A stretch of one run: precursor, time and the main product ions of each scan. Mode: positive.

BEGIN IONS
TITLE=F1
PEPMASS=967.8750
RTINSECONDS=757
384.3243 136
386.3400 172
401.3519 146
403.3668 143
665.5966 21
667.6111 999
949.8647 147
967.8754 896
END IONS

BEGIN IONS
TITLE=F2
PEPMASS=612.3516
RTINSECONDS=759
121.0671 301
133.0658 492
163.0731 218
181.0848 504
203.1050 195
223.0786 459
223.1336 305
266.9997 556
267.9957 391
268.9938 728
283.0479 373
355.0708 837
357.0619 742
357.0832 516
363.2805 260
409.2243 276
433.4331 355
594.6023 999
END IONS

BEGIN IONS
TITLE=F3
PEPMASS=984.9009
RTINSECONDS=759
384.3268 85
386.3413 78
401.3526 135
402.3640 27
403.3683 117
665.6049 51
666.5623 14
666.6027 55
666.6326 15
667.5591 13
667.6111 896
948.8403 12
949.8726 171
966.8531 14
966.8901 19
967.8782 999
968.8761 15
968.9127 17
END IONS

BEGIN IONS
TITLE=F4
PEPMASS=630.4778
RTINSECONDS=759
71.0898 21
80.0520 30
85.0988 47
89.0612 225
105.0673 105
133.0874 274
177.1086 90
264.2681 55
287.2581 187
358.3273 96
395.1807 68
613.4470 379
613.4772 126
613.5473 42
630.4858 999
END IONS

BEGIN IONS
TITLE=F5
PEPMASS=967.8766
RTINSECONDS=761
384.3249 124
386.3398 173
401.3504 159
403.3680 125
665.5936 33
667.6093 999
668.6196 16
949.8605 215
967.8744 880
END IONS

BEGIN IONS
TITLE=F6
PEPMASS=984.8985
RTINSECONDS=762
384.3240 139
385.3323 41
386.3414 91
401.3510 125
402.3567 33
403.3680 69
647.6362 95
665.5887 185
666.6009 270
667.6119 821
683.5989 24
684.6119 29
947.8977 21
948.8419 35
949.8572 121
949.9023 24
966.8693 98
967.8755 999
END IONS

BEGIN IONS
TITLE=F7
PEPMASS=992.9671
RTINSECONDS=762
381.3827 44
383.3937 13
384.3249 44
385.3280 33
386.3359 44
401.3523 18
647.6333 487
665.5974 37
666.5930 33
666.6375 12
667.6108 193
692.6586 13
929.8661 54
929.9133 20
947.9079 999
948.8848 30
967.8646 35
992.9583 28
END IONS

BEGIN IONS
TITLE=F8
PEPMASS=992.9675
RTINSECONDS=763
381.3828 29
383.3956 15
621.4573 19
629.6418 10
647.6400 551
929.8499 14
929.8948 85
947.9037 999
948.9354 10
992.9532 11
END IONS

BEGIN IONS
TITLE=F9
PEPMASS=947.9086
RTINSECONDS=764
100.1128 11
364.3522 18
366.3731 13
381.3816 55
383.4000 59
645.6204 18
647.6418 835
648.6376 11
929.8923 132
947.9066 999
END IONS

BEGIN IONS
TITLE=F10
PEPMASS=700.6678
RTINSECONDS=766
105.0705 26
131.0856 17
355.2995 54
358.3077 13
367.3005 21
384.3245 397
386.3428 89
399.3342 11
400.3593 69
401.3511 297
403.3658 33
417.3838 19
641.5946 16
664.5822 42
665.5939 999
682.5936 11
682.6411 11
683.6148 391
END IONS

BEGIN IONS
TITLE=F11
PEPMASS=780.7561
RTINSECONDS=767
100.1148 41
118.1258 32
335.1194 21
335.1375 43
364.3559 100
381.3586 23
381.3770 80
381.3961 80
395.1906 35
591.5206 57
645.6215 999
663.6355 368
663.6836 15
681.6400 841
723.5892 259
723.6250 63
723.6492 31
END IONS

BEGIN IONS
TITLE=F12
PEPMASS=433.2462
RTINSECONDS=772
47.0700 18
60.0829 531
61.0880 284
89.0691 171
93.0721 100
105.0749 27
119.0882 283
120.0883 114
133.0640 999
135.0760 30
147.0808 283
149.0244 111
181.0863 105
195.0313 109
195.0373 109
304.2643 203
346.3039 72
END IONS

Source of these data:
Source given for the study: unidentified soil organisms
Acquired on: TripleTOF 5600
This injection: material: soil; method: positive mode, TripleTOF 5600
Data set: Nitrogen deposition soil samples
Tags: untargeted soil metabolomics
Accession: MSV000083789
